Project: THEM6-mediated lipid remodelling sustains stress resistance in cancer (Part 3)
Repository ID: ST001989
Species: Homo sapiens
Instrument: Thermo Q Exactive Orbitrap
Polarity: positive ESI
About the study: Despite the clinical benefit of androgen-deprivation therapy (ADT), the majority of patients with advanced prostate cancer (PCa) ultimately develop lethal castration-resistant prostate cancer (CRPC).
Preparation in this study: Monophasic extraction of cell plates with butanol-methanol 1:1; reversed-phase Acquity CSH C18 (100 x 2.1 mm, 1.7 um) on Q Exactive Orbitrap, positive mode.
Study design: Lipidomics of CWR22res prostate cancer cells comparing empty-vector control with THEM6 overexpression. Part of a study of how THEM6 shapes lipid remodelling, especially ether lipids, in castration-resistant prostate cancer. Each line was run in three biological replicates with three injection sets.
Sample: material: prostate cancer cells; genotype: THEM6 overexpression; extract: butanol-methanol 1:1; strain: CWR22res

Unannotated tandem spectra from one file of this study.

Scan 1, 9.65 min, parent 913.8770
<341.350, 100>;
<627.578, 75>;
<913.870, 49>;
<901.321, 43>;
<593.806, 40>;
<211.016, 37>;
<183.072, 35>

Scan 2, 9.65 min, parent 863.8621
<341.350, 100>;
<577.564, 80>;
<425.775, 42>;
<360.300, 42>;
<270.864, 41>;
<395.155, 40>;
<737.581, 38>;
<169.104, 35>;
<383.216, 34>;
<90.124, 29>

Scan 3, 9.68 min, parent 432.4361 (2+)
<432.434, 100>;
<341.351, 12>;
<310.273, 12>;
<268.299, 9>;
<91.292, 9>;
<555.118, 9>;
<128.569, 9>;
<68.632, 8>;
<122.534, 7>;
<70.425, 6>;
<62.177, 6>

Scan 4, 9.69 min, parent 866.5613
<768.581, 100>;
<709.509, 90>;
<766.701, 22>;
<302.051, 18>;
<152.987, 16>;
<99.916, 15>

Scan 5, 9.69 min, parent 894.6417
<617.588, 100>;
<677.878, 24>;
<709.313, 23>;
<762.658, 22>;
<125.901, 18>;
<210.116, 18>;
<113.124, 18>

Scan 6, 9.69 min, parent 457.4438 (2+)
<341.351, 100>;
<457.442, 71>;
<360.288, 22>;
<268.298, 18>;
<377.008, 16>;
<225.471, 15>;
<229.093, 15>;
<156.842, 15>;
<81.070, 14>;
<405.897, 14>;
<100.635, 14>;
<131.688, 14>;
<81.693, 12>

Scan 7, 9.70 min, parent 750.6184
<184.073, 100>;
<185.077, 43>;
<186.077, 41>;
<314.276, 10>;
<187.081, 10>;
<553.508, 8>;
<313.272, 8>;
<315.279, 5>;
<623.287, 5>;
<285.927, 4>;
<114.957, 4>;
<76.913, 3>

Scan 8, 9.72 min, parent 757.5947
<184.073, 100>;
<616.538, 27>;
<709.505, 14>;
<86.096, 11>;
<622.406, 8>;
<374.959, 7>;
<209.249, 6>;
<458.052, 6>;
<173.170, 6>;
<146.982, 5>;
<96.958, 5>;
<55.076, 5>

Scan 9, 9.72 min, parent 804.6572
<184.073, 100>;
<619.564, 95>;
<746.601, 18>;
<95.085, 6>;
<499.695, 6>;
<667.330, 6>;
<63.983, 6>;
<325.303, 6>;
<124.121, 6>;
<240.133, 5>

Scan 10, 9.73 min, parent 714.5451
<351.288, 100>;
<590.565, 46>;
<364.261, 39>;
<394.355, 35>;
<607.134, 32>;
<82.020, 26>;
<58.923, 26>

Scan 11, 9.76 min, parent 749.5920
<184.073, 100>;
<313.273, 48>;
<185.076, 43>;
<314.276, 37>;
<552.505, 30>;
<186.077, 28>;
<551.499, 6>;
<187.081, 4>

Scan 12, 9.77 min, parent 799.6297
<184.073, 100>;
<185.077, 33>;
<186.078, 25>;
<109.014, 6>;
<617.476, 6>;
<61.918, 6>;
<270.889, 6>;
<73.051, 5>

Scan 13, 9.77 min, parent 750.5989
<184.073, 100>;
<314.277, 61>;
<553.507, 55>;
<186.078, 42>;
<315.278, 39>;
<185.077, 36>;
<313.272, 36>;
<348.674, 13>;
<349.270, 11>;
<620.166, 11>;
<240.241, 10>;
<92.870, 9>

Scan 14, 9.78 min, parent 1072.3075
<355.071, 100>;
<359.027, 42>;
<299.060, 37>;
<429.089, 30>;
<317.241, 24>;
<396.763, 22>;
<124.855, 22>

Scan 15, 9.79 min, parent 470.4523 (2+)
<341.351, 100>;
<837.214, 92>;
<92.936, 76>;
<282.281, 75>;
<541.316, 71>;
<141.600, 68>;
<157.683, 67>;
<91.295, 66>;
<151.788, 63>;
<77.660, 59>;
<74.074, 55>;
<70.373, 55>;
<70.608, 52>

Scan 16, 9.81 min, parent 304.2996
<304.298, 100>;
<111.117, 43>;
<199.169, 21>;
<265.730, 11>;
<226.771, 10>;
<197.143, 10>;
<59.055, 9>;
<56.057, 7>

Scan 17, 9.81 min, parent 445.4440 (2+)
<445.443, 100>;
<91.294, 17>;
<268.300, 16>;
<320.658, 11>;
<542.797, 11>;
<163.307, 11>;
<222.284, 11>;
<152.741, 10>;
<165.543, 10>;
<154.008, 10>

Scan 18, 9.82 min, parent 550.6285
<550.626, 100>;
<150.658, 7>;
<108.682, 7>;
<50.469, 7>;
<61.373, 7>;
<52.564, 6>;
<70.694, 6>;
<51.089, 6>;
<53.966, 6>

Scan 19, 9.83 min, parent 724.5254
<164.008, 100>;
<681.476, 100>;
<724.517, 85>;
<194.197, 24>;
<157.988, 24>;
<146.093, 23>;
<256.297, 23>;
<75.873, 22>;
<57.985, 22>

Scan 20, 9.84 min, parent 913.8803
<341.352, 100>;
<627.580, 81>;
<913.870, 63>;
<636.584, 41>;
<274.093, 35>;
<793.333, 35>;
<311.027, 34>;
<878.890, 33>;
<251.835, 32>;
<426.971, 31>;
<365.831, 29>;
<310.276, 28>;
<516.799, 27>;
<536.190, 27>;
<311.253, 26>;
<163.934, 26>;
<287.683, 26>;
<71.896, 25>

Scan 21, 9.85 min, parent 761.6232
<184.073, 100>;
<185.076, 13>

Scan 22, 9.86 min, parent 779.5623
<779.563, 100>;
<184.073, 34>;
<638.556, 24>;
<594.278, 14>;
<303.335, 12>;
<58.981, 11>

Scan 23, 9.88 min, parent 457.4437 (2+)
<341.351, 100>;
<457.443, 94>;
<314.293, 38>;
<268.300, 28>;
<360.289, 27>;
<314.326, 21>;
<81.070, 16>;
<287.303, 15>;
<91.294, 14>;
<710.421, 11>;
<186.277, 11>;
<279.255, 10>;
<444.142, 10>;
<777.038, 10>;
<224.829, 10>;
<269.164, 9>;
<279.558, 9>;
<239.014, 9>;
<129.753, 9>;
<148.107, 9>;
<162.888, 9>;
<143.854, 9>

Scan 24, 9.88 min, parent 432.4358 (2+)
<432.435, 100>;
<310.273, 28>;
<268.300, 19>;
<91.293, 19>;
<423.926, 19>;
<341.351, 16>;
<212.840, 15>;
<237.964, 15>;
<289.168, 14>;
<114.857, 13>;
<255.489, 13>;
<78.645, 12>;
<101.441, 12>;
<258.576, 12>;
<108.953, 11>;
<69.053, 11>;
<80.552, 11>

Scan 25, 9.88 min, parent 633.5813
<633.577, 100>;
<100.129, 80>;
<362.247, 80>;
<321.196, 77>;
<176.850, 72>;
<90.974, 66>;
<57.038, 60>;
<62.926, 59>

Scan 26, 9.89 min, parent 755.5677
<362.276, 100>;
<363.277, 81>;
<361.274, 37>;
<364.280, 36>;
<394.299, 34>;
<489.137, 28>;
<588.260, 26>

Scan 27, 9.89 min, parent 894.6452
<617.583, 100>;
<634.580, 52>;
<623.702, 36>;
<749.467, 35>;
<89.960, 33>;
<85.101, 33>;
<214.198, 28>

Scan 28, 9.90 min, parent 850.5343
<361.273, 100>;
<184.073, 34>;
<767.995, 30>;
<392.290, 29>;
<315.942, 28>;
<834.826, 27>;
<171.125, 25>;
<271.949, 22>;
<87.031, 20>

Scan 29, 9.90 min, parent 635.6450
<635.642, 100>;
<553.332, 9>;
<300.171, 7>;
<83.093, 6>;
<64.012, 5>

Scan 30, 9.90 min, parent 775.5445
<184.073, 100>;
<185.076, 24>;
<186.078, 10>;
<578.521, 8>;
<164.008, 6>;
<732.496, 5>;
<314.277, 5>;
<313.271, 3>;
<692.632, 3>;
<340.297, 3>;
<438.507, 3>;
<560.529, 3>;
<397.835, 3>;
<148.047, 2>;
<73.097, 2>

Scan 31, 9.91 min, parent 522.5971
<522.595, 100>;
<91.292, 11>;
<100.318, 9>;
<110.452, 8>;
<58.886, 8>

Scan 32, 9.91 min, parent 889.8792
<603.578, 100>;
<718.226, 98>;
<234.055, 92>;
<889.876, 81>;
<743.643, 80>;
<573.069, 74>;
<125.875, 74>;
<551.955, 73>;
<506.179, 72>;
<453.755, 69>;
<207.228, 69>

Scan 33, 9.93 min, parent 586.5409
<91.293, 100>;
<129.648, 52>;
<137.045, 51>;
<89.097, 51>;
<162.530, 49>;
<64.124, 44>

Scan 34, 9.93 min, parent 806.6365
<184.073, 100>;
<762.590, 25>;
<693.955, 11>;
<193.872, 8>;
<118.896, 8>;
<113.940, 8>

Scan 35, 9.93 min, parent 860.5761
<184.073, 100>;
<762.594, 16>;
<552.444, 6>;
<144.908, 5>;
<71.989, 4>

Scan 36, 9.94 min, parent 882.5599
<784.577, 100>;
<715.746, 31>;
<597.791, 29>;
<146.981, 26>;
<215.194, 24>;
<882.551, 24>;
<402.015, 24>;
<259.717, 23>;
<203.775, 21>;
<90.902, 20>

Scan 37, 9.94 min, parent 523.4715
<523.469, 100>;
<159.123, 36>;
<414.197, 34>;
<263.142, 33>;
<424.672, 33>;
<246.048, 33>;
<177.885, 33>;
<261.203, 30>;
<60.061, 27>;
<62.020, 25>;
<58.895, 25>

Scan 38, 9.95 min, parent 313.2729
<313.272, 100>;
<101.528, 39>;
<153.752, 33>;
<137.379, 32>;
<76.013, 30>;
<50.415, 27>

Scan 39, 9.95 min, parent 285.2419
<285.242, 100>;
<91.293, 53>;
<128.848, 47>;
<101.472, 40>;
<66.064, 38>;
<82.148, 35>;
<79.549, 33>

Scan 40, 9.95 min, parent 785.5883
<184.073, 100>;
<146.982, 4>;
<726.517, 3>;
<602.518, 2>;
<86.096, 2>

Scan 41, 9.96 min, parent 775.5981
<184.073, 100>;
<185.076, 19>;
<186.077, 15>;
<578.519, 6>;
<511.065, 5>;
<313.272, 5>;
<387.282, 5>;
<275.758, 5>;
<119.851, 4>;
<74.945, 4>

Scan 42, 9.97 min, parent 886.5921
<184.073, 100>;
<788.622, 23>;
<850.474, 7>;
<352.014, 5>;
<440.210, 5>;
<164.189, 5>

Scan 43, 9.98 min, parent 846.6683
<184.073, 100>;
<788.607, 26>;
<595.114, 9>;
<322.974, 8>;
<525.243, 8>;
<282.187, 8>

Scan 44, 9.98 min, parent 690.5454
<327.288, 100>;
<364.258, 33>;
<411.422, 13>;
<299.357, 12>;
<487.420, 11>;
<283.730, 11>;
<344.428, 10>;
<131.987, 10>

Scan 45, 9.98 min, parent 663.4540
<91.295, 100>;
<297.545, 100>;
<198.901, 87>;
<58.787, 83>;
<56.189, 79>

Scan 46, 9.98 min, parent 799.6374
<184.073, 100>;
<146.981, 11>;
<185.077, 9>;
<627.528, 5>;
<86.096, 3>;
<186.077, 3>

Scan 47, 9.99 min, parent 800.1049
<184.073, 100>;
<146.982, 7>;
<185.077, 6>;
<751.519, 4>;
<628.534, 4>;
<627.525, 4>;
<86.096, 3>;
<379.312, 2>

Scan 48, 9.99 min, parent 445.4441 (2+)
<445.442, 100>;
<91.293, 27>;
<604.591, 18>;
<503.459, 17>;
<876.964, 17>;
<148.080, 17>;
<213.236, 17>;
<655.206, 16>;
<279.524, 15>;
<152.919, 14>;
<341.888, 14>;
<63.724, 14>;
<107.250, 14>;
<76.467, 13>;
<100.123, 13>;
<85.636, 12>;
<74.006, 12>;
<69.204, 12>;
<62.278, 11>;
<79.696, 11>;
<77.665, 11>;
<66.370, 11>

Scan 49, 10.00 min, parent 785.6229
<184.073, 100>;
<146.982, 4>;
<185.076, 3>;
<602.521, 2>;
<86.096, 2>

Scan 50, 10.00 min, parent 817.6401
<184.073, 100>;
<185.076, 22>;
<186.077, 18>;
<817.633, 7>;
<759.208, 4>;
<629.439, 4>;
<86.067, 3>;
<79.046, 3>

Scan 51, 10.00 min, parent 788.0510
<184.073, 100>

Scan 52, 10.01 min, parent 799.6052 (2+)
<184.073, 100>;
<810.595, 51>;
<788.614, 34>;
<751.522, 25>;
<627.529, 17>;
<811.600, 15>;
<146.981, 9>;
<789.621, 8>;
<752.527, 5>;
<185.076, 5>;
<605.545, 5>;
<628.539, 3>;
<810.439, 2>

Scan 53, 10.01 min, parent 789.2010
<184.073, 100>;
<185.076, 13>

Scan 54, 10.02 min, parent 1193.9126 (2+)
<184.073, 100>;
<810.597, 67>;
<811.603, 43>;
<788.622, 27>;
<789.615, 27>;
<751.528, 22>;
<1577.210, 19>;
<1599.187, 17>;
<2346.438, 15>;
<658.033, 14>;
<1501.515, 13>;
<595.601, 12>;
<815.070, 11>;
<342.806, 10>;
<423.430, 10>;
<279.317, 10>;
<187.926, 7>

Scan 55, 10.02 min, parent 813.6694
<184.073, 100>;
<185.077, 20>;
<186.078, 6>;
<789.020, 3>;
<146.982, 2>

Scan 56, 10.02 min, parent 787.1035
<184.073, 100>;
<185.077, 16>;
<297.148, 7>;
<163.988, 7>;
<112.962, 5>;
<97.075, 5>;
<90.111, 5>

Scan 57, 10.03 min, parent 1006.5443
<810.599, 100>;
<751.518, 30>;
<470.699, 16>;
<530.136, 16>;
<977.892, 15>;
<399.370, 15>;
<262.730, 13>;
<563.864, 13>;
<138.921, 13>;
<439.501, 13>;
<238.012, 12>;
<138.891, 12>

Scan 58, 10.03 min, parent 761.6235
<184.073, 100>;
<185.076, 15>;
<761.622, 5>

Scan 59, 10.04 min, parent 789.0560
<184.073, 100>;
<185.076, 7>

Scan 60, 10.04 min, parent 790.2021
<184.073, 100>;
<185.076, 22>;
<186.077, 8>
